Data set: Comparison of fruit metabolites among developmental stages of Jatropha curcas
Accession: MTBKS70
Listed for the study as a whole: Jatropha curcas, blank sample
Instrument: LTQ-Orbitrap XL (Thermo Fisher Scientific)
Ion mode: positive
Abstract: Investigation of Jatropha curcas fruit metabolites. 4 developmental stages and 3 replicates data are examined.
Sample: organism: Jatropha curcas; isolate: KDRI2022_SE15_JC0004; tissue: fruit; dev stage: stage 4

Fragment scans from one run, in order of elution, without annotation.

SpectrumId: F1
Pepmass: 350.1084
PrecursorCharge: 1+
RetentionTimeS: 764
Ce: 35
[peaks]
171.0318 11.7
180.0214 2.8
331.1205 6.2
332.7676 100.0
END

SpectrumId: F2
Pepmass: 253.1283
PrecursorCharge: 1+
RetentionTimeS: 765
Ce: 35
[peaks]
73.1026 2.1
84.9890 8.4
90.9564 11.6
97.0354 2.9
127.0462 11.4
136.1772 2.8
144.9556 39.9
157.0045 6.0
162.9082 100.0
169.1315 7.2
193.0129 2.4
198.9685 21.9
207.0731 2.5
210.9271 4.8
217.0102 20.4
235.0749 7.9
END

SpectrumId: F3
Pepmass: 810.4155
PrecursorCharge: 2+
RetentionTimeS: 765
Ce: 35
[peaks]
665.8670 14.1
666.5593 12.5
680.0673 79.9
681.0217 15.7
722.6021 20.4
727.9163 7.8
736.2591 88.0
737.0905 100.0
787.8173 15.3
788.5434 15.4
793.1492 8.4
801.7411 21.4
994.4606 8.7
1065.4785 13.5
1164.4353 32.9
1165.4508 18.6
1221.4568 14.7
1222.4590 8.7
END

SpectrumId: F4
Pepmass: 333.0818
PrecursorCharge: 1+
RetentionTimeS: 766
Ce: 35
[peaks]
127.1032 3.4
153.1106 3.0
171.0961 100.0
315.1396 21.9
END

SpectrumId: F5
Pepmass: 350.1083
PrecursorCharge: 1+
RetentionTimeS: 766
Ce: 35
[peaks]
171.0465 13.9
180.1129 3.7
315.1795 2.3
331.0323 6.1
332.1704 19.6
332.9513 100.0
END

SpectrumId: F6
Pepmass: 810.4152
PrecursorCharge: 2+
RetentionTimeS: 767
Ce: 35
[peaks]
665.8531 14.3
666.5421 13.2
679.7924 51.4
680.4731 48.0
722.6038 22.0
736.2778 100.0
736.9182 84.2
737.5637 29.3
787.7613 10.8
788.4136 18.4
793.5522 10.3
801.7662 22.1
1065.4226 13.0
1066.4800 7.9
1164.4006 32.2
1165.4482 19.1
1221.4282 13.0
1222.4758 9.7
END

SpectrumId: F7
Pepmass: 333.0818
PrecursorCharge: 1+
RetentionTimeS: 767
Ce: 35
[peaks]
127.0240 2.1
171.0316 100.0
315.0321 12.7
END

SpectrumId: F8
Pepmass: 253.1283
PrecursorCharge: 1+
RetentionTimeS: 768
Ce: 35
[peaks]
90.9736 12.0
127.0073 13.7
136.1338 14.9
144.9124 34.2
157.0164 7.6
162.8421 100.0
169.1626 9.4
193.0845 10.6
198.9640 23.7
207.0749 9.4
209.2100 14.1
210.9341 11.4
212.0901 6.6
217.1484 31.2
225.0537 9.0
235.1110 58.3
236.0584 7.2
244.0544 10.0
END

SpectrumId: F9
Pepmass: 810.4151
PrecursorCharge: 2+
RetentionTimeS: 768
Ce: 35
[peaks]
665.8163 7.9
666.5109 9.2
679.7967 25.0
680.4913 28.9
722.5662 12.8
736.5789 100.0
737.5742 13.1
788.0492 13.1
788.9945 4.5
793.2144 6.4
801.3592 4.2
802.1054 12.5
1065.3575 6.3
1066.4066 4.4
1164.3989 18.0
1165.4392 9.2
1166.4375 4.6
1221.5035 7.0
END

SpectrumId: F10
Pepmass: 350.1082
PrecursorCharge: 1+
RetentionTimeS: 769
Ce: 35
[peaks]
171.0117 10.9
180.0141 2.1
331.0425 5.7
332.7321 100.0
END

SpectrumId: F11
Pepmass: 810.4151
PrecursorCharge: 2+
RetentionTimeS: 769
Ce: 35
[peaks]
665.8743 6.7
666.5657 6.4
680.0740 48.5
680.8981 6.7
681.5015 4.0
722.6818 11.4
736.5733 100.0
737.5168 22.0
788.0477 17.8
789.0344 5.7
793.5159 5.2
801.9389 30.0
994.4164 3.8
1065.4580 7.9
1164.4432 17.7
1165.4882 10.6
1166.4080 4.0
1221.4818 7.1
END

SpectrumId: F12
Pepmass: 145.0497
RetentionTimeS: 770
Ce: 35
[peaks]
74.9892 4.8
85.0524 3.5
97.0736 2.6
99.1007 32.6
104.0459 2.9
117.1101 2.5
127.0030 100.0
END

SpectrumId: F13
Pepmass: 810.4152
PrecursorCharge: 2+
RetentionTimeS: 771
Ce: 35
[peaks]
666.0706 23.0
680.0391 81.7
681.0034 18.2
722.3480 11.8
723.1500 12.2
736.2986 100.0
736.9918 93.2
738.0799 8.4
788.0656 22.8
793.1027 8.3
793.7772 6.3
801.9876 23.3
1065.3240 13.5
1066.3872 7.7
1164.5356 34.0
1165.5159 15.4
1221.4744 12.0
1222.4678 8.5
END

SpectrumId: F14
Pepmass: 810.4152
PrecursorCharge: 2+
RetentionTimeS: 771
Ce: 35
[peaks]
666.0993 12.5
680.0722 50.0
681.0408 11.0
722.4289 8.1
723.0652 4.8
736.5798 100.0
737.5676 20.4
787.7567 5.6
788.4269 13.5
793.1824 5.7
801.3442 4.3
802.0014 26.2
994.5117 4.5
1065.3518 8.5
1066.4302 5.1
1164.5112 18.0
1165.5259 12.0
1221.6338 8.1
END

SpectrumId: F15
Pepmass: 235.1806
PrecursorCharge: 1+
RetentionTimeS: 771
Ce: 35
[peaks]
86.0285 100.0
87.0449 6.0
221.0941 2.1
END

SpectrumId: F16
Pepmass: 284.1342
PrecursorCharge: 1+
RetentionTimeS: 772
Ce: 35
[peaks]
87.0964 4.5
95.0975 5.4
104.9230 37.2
106.9721 2.6
109.1407 5.8
121.0230 2.3
123.0334 2.4
135.1581 8.5
149.1248 4.8
152.0356 30.8
163.1462 3.3
168.9681 4.1
239.1182 4.7
247.2485 8.9
248.2682 5.1
265.2784 15.8
265.9550 9.5
266.7803 100.0
END

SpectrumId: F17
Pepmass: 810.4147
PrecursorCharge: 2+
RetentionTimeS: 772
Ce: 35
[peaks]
666.0600 20.4
680.0577 79.3
680.9813 20.5
722.3638 10.8
723.0452 11.5
728.0056 6.3
736.4062 100.0
737.0184 82.1
737.9285 8.7
787.9991 27.1
788.9343 7.1
801.7529 20.9
994.2531 7.1
1065.3816 12.9
1164.4337 28.8
1165.5486 20.5
1221.4003 12.9
1222.5126 9.4
END

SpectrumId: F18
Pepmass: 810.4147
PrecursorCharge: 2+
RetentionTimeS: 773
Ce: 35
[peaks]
666.0974 16.7
667.0464 6.1
680.0604 75.6
681.0294 16.1
722.2873 10.3
723.0479 13.3
736.3002 78.1
737.0882 100.0
787.9045 16.0
788.5476 15.6
793.0848 7.6
801.9611 46.2
1065.4867 11.7
1066.5286 9.0
1164.4260 27.8
1165.4655 15.4
1221.4517 10.5
1222.4838 7.5
END

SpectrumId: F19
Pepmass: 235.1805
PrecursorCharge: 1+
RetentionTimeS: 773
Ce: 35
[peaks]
86.0722 100.0
221.1233 2.9
END

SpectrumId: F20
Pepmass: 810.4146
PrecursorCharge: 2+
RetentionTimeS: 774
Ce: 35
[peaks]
665.8480 7.5
666.5340 7.0
680.0683 51.1
681.0433 12.3
722.6454 11.8
736.5458 100.0
737.5070 20.6
788.0374 16.1
793.3970 7.5
801.7081 10.9
994.4289 4.1
1065.4036 8.2
1066.4301 4.3
1164.4656 18.8
1165.5166 11.2
1166.5151 4.7
1221.4795 7.1
1222.5535 5.3
END

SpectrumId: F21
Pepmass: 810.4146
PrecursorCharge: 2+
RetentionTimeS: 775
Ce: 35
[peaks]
665.9924 18.8
666.9404 7.2
679.6823 38.7
680.5041 48.6
722.3947 13.0
723.2643 12.2
736.3387 100.0
737.0618 95.3
738.0767 7.8
787.7773 9.3
788.4308 15.3
801.9152 50.9
994.4377 6.4
1065.4263 14.0
1164.5056 26.0
1165.4395 16.1
1221.5157 10.6
1222.4998 8.6
END

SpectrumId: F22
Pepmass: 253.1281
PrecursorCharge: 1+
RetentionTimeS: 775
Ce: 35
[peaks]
85.0519 7.5
126.9889 14.3
144.9370 36.1
157.0452 2.4
162.8907 100.0
169.0048 7.6
199.0014 29.4
207.0459 2.5
209.1048 2.4
210.1172 2.6
210.9730 7.8
212.9808 6.2
216.1645 3.2
217.0692 12.3
228.9741 2.1
235.1548 10.1
236.0032 2.3
END

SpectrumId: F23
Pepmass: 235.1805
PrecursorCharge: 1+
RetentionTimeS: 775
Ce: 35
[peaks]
86.0897 100.0
87.0538 52.5
166.1351 9.2
227.1362 2.3
END

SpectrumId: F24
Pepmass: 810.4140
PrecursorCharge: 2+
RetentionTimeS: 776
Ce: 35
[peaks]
665.8156 7.8
666.4687 5.3
679.7590 27.7
680.3790 21.5
681.0152 10.7
722.3621 7.6
723.1572 8.9
736.5574 100.0
737.4830 18.8
787.9792 15.0
792.9879 7.0
802.0017 12.6
1065.3695 7.8
1066.4589 4.7
1164.4290 18.4
1165.5425 12.1
1221.4753 6.9
1222.4771 4.8
END

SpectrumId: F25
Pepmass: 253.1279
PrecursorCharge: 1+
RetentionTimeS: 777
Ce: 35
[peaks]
85.0566 8.4
90.9260 12.6
97.0739 2.8
127.0222 13.9
144.9612 37.5
162.9151 100.0
168.9895 10.7
199.0901 27.1
207.1127 4.1
209.0791 2.8
210.0157 3.1
210.9254 12.1
213.0358 6.7
217.1548 11.8
228.8851 2.6
234.2738 7.5
235.1068 16.5
236.0243 3.8
END

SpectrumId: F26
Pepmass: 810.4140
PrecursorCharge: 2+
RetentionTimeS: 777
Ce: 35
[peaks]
666.1266 9.5
667.0035 3.4
680.0828 50.4
681.0675 8.5
722.6138 10.3
736.5690 100.0
737.6819 24.7
788.1456 16.6
793.7744 7.9
801.9951 28.8
994.3297 4.6
1065.4001 8.1
1066.3794 3.7
1164.4745 16.2
1165.4858 12.3
1166.4020 3.5
1221.4730 8.2
1222.5115 3.4
END

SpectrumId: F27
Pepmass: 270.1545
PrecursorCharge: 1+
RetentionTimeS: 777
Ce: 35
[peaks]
155.0249 2.3
226.9899 3.8
228.0089 14.7
229.0987 3.4
241.9404 3.0
252.2463 28.3
252.9604 100.0
END

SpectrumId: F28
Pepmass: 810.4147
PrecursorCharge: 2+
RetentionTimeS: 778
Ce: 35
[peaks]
665.7885 9.7
666.5479 14.1
679.7861 39.3
680.6100 53.8
722.5809 18.7
736.3664 100.0
737.0542 87.1
787.8417 14.9
788.4672 17.2
793.1108 7.8
801.8399 24.3
994.4871 7.3
1065.3752 11.2
1066.4050 7.1
1164.4226 30.8
1165.4257 20.3
1221.5005 11.6
1222.4624 8.7
END

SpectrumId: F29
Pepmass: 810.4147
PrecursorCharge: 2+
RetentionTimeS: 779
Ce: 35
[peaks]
666.0730 12.3
680.0451 49.6
680.9205 7.5
722.5998 11.8
736.5910 100.0
737.6057 19.3
787.8594 11.4
788.5955 9.1
793.1894 5.0
794.0373 4.4
801.9014 28.2
994.4055 4.5
1065.3788 8.0
1066.4314 4.8
1164.4805 18.8
1165.4756 11.1
1221.4647 6.9
1222.5522 4.6
END

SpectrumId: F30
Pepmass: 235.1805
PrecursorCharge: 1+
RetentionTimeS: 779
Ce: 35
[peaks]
86.0569 100.0
87.0529 6.3
221.0559 2.8
END

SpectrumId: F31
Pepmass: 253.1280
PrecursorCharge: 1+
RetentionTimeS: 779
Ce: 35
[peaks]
85.0012 7.5
109.0654 7.0
127.1282 11.9
144.9471 17.7
163.0936 55.5
169.0825 7.6
193.0524 12.8
199.0526 20.7
207.0990 7.8
208.9927 18.4
210.9553 18.9
211.9831 7.8
217.0492 25.5
225.1333 12.2
226.9337 9.3
230.0842 11.1
235.0204 100.0
244.2443 9.6
END

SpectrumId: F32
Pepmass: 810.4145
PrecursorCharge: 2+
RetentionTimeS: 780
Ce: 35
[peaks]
665.8969 11.7
666.5429 11.5
679.8461 44.3
680.5574 48.8
722.6063 20.7
736.3055 100.0
737.0784 85.3
738.0110 7.0
788.0515 25.5
793.2650 7.7
801.3692 7.0
802.1872 19.0
1065.4784 10.6
1066.4602 6.8
1164.4320 30.0
1165.4591 14.7
1221.4587 11.7
1222.5170 8.1
END

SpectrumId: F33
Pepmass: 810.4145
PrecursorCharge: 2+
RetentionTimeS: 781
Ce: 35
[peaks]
665.7902 5.8
666.5574 7.9
679.8092 26.3
680.4896 27.7
722.5854 14.1
736.5791 100.0
737.4927 12.8
738.1306 5.4
787.7433 7.0
788.4745 11.3
793.1149 4.8
801.7841 27.4
802.5427 7.2
1065.3652 6.8
1164.4138 20.8
1165.5255 10.3
1221.4257 7.3
1222.5006 5.1
END

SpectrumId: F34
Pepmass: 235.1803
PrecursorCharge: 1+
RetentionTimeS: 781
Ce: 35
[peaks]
86.0395 100.0
87.0714 5.7
221.0028 2.8
END

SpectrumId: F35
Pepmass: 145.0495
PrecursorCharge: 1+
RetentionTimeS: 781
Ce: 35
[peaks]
75.0180 6.3
84.9969 3.9
98.9996 30.4
104.0386 3.3
116.9088 2.2
126.9882 100.0
END

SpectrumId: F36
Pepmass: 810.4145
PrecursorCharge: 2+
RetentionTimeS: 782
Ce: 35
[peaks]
666.0578 11.3
666.9012 3.9
680.0574 42.7
681.0787 10.6
722.5936 10.4
736.5535 100.0
737.4990 22.9
788.0397 14.9
788.9525 4.1
793.2367 5.8
801.8682 13.9
1065.4226 8.7
1066.4365 3.9
1164.4094 17.6
1165.4595 11.8
1166.5308 4.4
1221.3995 6.6
1222.4604 4.5
END

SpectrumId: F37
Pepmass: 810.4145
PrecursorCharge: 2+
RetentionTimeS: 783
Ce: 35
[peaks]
665.8165 7.8
666.6304 6.7
679.7941 23.1
680.5258 27.5
722.3942 7.5
723.1401 8.5
736.5500 100.0
737.5493 22.6
787.7758 8.9
788.5552 10.8
793.1613 5.2
801.7961 22.4
802.5379 7.6
1065.3761 6.0
1164.5149 17.4
1165.5103 10.0
1221.4961 6.6
1222.5168 5.5
END

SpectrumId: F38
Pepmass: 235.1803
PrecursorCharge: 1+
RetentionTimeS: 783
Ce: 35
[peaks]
86.0369 100.0
87.0606 6.0
221.0410 3.9
END

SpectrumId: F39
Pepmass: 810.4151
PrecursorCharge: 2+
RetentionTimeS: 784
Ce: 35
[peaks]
665.8339 12.3
666.6966 12.8
679.7915 47.2
680.4766 50.9
722.6155 20.6
736.3038 94.7
737.0696 100.0
787.8253 15.0
788.5706 13.0
793.6552 9.7
801.7647 22.9
994.3228 7.4
1065.4077 14.6
1164.4081 35.1
1165.4603 18.3
1166.4473 7.9
1221.4454 13.3
1222.4907 8.3
END

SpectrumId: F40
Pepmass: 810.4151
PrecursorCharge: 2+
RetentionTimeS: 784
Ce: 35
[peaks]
666.1257 11.2
679.7808 25.8
680.6393 32.3
722.6953 11.4
736.5974 100.0
737.5959 18.6
787.7863 6.9
788.5237 11.4
793.2801 5.5
801.7267 22.5
802.5123 7.6
994.3334 4.9
1065.4128 7.6
1066.3829 5.3
1164.4412 17.5
1165.5239 11.9
1221.4882 7.0
1222.5217 4.4
END

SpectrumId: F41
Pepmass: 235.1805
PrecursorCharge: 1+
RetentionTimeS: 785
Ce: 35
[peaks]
86.0684 100.0
221.0433 3.6
END

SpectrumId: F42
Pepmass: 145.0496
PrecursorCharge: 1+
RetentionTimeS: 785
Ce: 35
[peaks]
74.9863 7.7
85.0023 3.8
98.9818 30.1
103.8788 4.7
126.9595 100.0
END

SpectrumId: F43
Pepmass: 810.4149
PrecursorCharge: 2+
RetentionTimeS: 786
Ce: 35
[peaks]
665.7978 6.7
666.5540 9.4
680.0563 46.4
680.8654 6.3
681.5419 4.7
722.5868 13.2
736.5819 100.0
737.4197 14.1
788.0117 14.4
793.9053 4.7
801.6978 13.5
994.3698 5.3
1065.3911 8.4
1066.4302 4.5
1164.4427 18.2
1165.5410 9.9
1221.4681 7.3
1222.5188 7.3
END

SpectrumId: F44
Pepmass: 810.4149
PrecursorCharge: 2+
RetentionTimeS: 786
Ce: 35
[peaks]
666.0485 12.4
680.0295 47.2
681.0560 11.9
722.5550 13.3
728.0581 5.0
736.5552 100.0
737.5416 24.4
787.8251 10.7
788.4440 7.3
801.7789 27.9
802.5887 5.4
994.3441 4.6
1065.4027 9.7
1066.5150 5.1
1164.4771 18.8
1165.4612 13.7
1221.5254 5.4
1222.4451 4.7
END

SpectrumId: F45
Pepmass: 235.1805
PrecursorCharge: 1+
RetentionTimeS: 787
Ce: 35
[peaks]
86.0443 100.0
87.1109 5.3
220.9348 2.3
END

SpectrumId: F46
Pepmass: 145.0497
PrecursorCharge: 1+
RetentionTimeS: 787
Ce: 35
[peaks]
74.9453 6.2
85.0500 3.8
99.0352 31.4
104.0227 4.7
117.0462 2.0
127.0615 100.0
END

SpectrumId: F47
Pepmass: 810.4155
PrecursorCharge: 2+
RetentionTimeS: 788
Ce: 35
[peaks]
666.1158 12.5
680.0433 44.7
681.0244 11.5
722.4208 8.1
723.2219 7.4
736.5610 100.0
737.5679 17.7
788.0674 15.6
793.0690 4.8
794.0993 4.6
801.6996 13.4
994.3747 4.5
1065.4454 7.9
1066.4324 4.5
1164.4504 18.9
1165.5077 12.6
1221.5078 9.4
1222.5261 5.9
END

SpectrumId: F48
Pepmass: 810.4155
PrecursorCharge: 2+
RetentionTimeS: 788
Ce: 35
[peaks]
666.1282 16.6
680.0287 75.6
681.0667 14.9
722.6188 22.3
736.3265 91.8
737.0601 100.0
788.0710 23.5
788.9769 6.6
793.1420 7.1
801.8074 38.4
802.5366 11.4
994.4062 6.4
1065.4226 11.7
1066.3409 7.4
1164.4146 27.1
1165.5151 18.3
1221.4290 10.1
1222.4412 7.3
END

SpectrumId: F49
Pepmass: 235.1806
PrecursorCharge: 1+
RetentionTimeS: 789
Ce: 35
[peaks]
86.0653 100.0
87.0817 5.7
221.0116 2.1
END

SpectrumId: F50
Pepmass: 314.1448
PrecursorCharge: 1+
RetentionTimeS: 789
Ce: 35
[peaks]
134.9899 19.8
268.9639 2.0
286.1111 4.5
294.6855 2.4
295.8024 16.5
296.8186 100.0
END

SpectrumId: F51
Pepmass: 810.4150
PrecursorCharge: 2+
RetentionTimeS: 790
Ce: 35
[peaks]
665.8218 14.8
666.4452 11.3
680.0522 78.9
681.0880 17.3
722.5724 21.3
736.3891 100.0
737.2122 82.1
787.8234 13.6
788.6395 14.6
793.1362 9.4
801.6973 19.8
994.3110 6.6
1065.4141 13.7
1066.4272 5.6
1164.3889 34.1
1165.4628 18.0
1221.4795 11.8
1222.5143 8.7
END

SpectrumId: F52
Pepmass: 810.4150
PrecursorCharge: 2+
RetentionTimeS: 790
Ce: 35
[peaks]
665.8540 13.1
666.5497 10.6
679.8757 54.7
680.5275 37.6
681.5494 8.4
722.3374 9.3
723.1142 11.3
736.3843 92.6
737.0568 100.0
738.1512 9.5
788.1016 27.1
793.2290 8.1
801.8120 42.8
1065.4570 12.8
1164.4487 29.1
1165.5114 15.8
1221.3938 13.1
1222.5059 8.3
END

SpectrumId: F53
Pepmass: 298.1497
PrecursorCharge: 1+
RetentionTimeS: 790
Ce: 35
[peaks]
100.9902 19.6
116.0342 9.3
119.0003 100.0
134.9837 8.4
136.0853 27.9
153.1019 3.4
180.0923 48.0
224.0419 2.0
237.0133 5.2
251.0074 4.8
257.1341 2.9
263.0201 3.5
279.1133 30.0
END

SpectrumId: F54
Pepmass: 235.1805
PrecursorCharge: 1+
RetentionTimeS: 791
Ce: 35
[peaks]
86.0687 100.0
87.0546 48.8
166.0482 8.6
END

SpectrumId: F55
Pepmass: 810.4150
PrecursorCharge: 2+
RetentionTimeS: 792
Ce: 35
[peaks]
666.0767 12.1
679.8359 31.6
680.5944 30.7
722.5783 11.3
727.7521 4.7
736.5560 100.0
737.4893 18.4
787.8246 9.2
788.5234 7.5
793.4890 6.4
801.3557 4.8
801.9628 11.0
1065.4208 7.6
1164.4347 19.3
1165.4225 12.2
1166.4321 4.4
1221.4971 8.8
1222.4847 5.7
END

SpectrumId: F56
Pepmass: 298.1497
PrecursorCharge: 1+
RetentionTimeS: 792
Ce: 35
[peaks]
101.0173 20.2
116.0319 9.4
118.8676 100.0
136.1642 21.8
153.0398 2.1
180.0067 49.7
237.0673 4.3
251.0661 4.3
257.0827 2.6
263.1466 2.7
279.2822 21.1
279.9229 3.3
END

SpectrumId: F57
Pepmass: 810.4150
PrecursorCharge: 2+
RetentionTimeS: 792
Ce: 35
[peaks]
665.8116 7.5
666.4254 6.6
679.7635 29.1
680.5164 26.4
722.6160 11.8
736.5620 100.0
737.4201 15.4
738.0450 4.7
787.7991 9.2
788.6202 7.9
801.7678 29.2
802.5187 7.9
1065.4407 7.7
1066.4889 5.2
1164.4054 16.3
1165.4290 12.6
1221.4202 7.5
1222.5842 5.2
END

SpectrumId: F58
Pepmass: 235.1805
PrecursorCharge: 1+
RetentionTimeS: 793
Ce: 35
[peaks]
86.0338 100.0
87.0636 53.7
166.1461 7.6
218.0918 2.9
END

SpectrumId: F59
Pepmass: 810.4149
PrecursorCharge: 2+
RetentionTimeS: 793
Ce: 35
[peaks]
665.8178 6.4
666.5245 8.1
679.7795 33.0
680.5218 27.9
722.5287 14.1
723.5461 4.1
736.5423 100.0
737.5145 22.9
787.7531 6.4
788.4011 5.6
793.1802 7.5
801.7728 12.1
994.2672 3.8
1065.4442 8.2
1164.4097 18.0
1165.4473 12.2
1221.5154 5.8
1222.4600 5.0
END

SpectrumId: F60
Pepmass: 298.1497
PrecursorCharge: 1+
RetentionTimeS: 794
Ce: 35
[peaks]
101.0269 22.1
116.0250 9.3
118.8783 100.0
136.1104 26.6
153.0639 6.1
180.0861 50.7
223.9681 2.2
236.9684 5.8
251.0278 6.3
252.1167 2.6
253.1165 2.3
257.1681 2.7
263.0710 4.3
279.1314 34.5
280.0735 21.6
280.8181 43.6
END
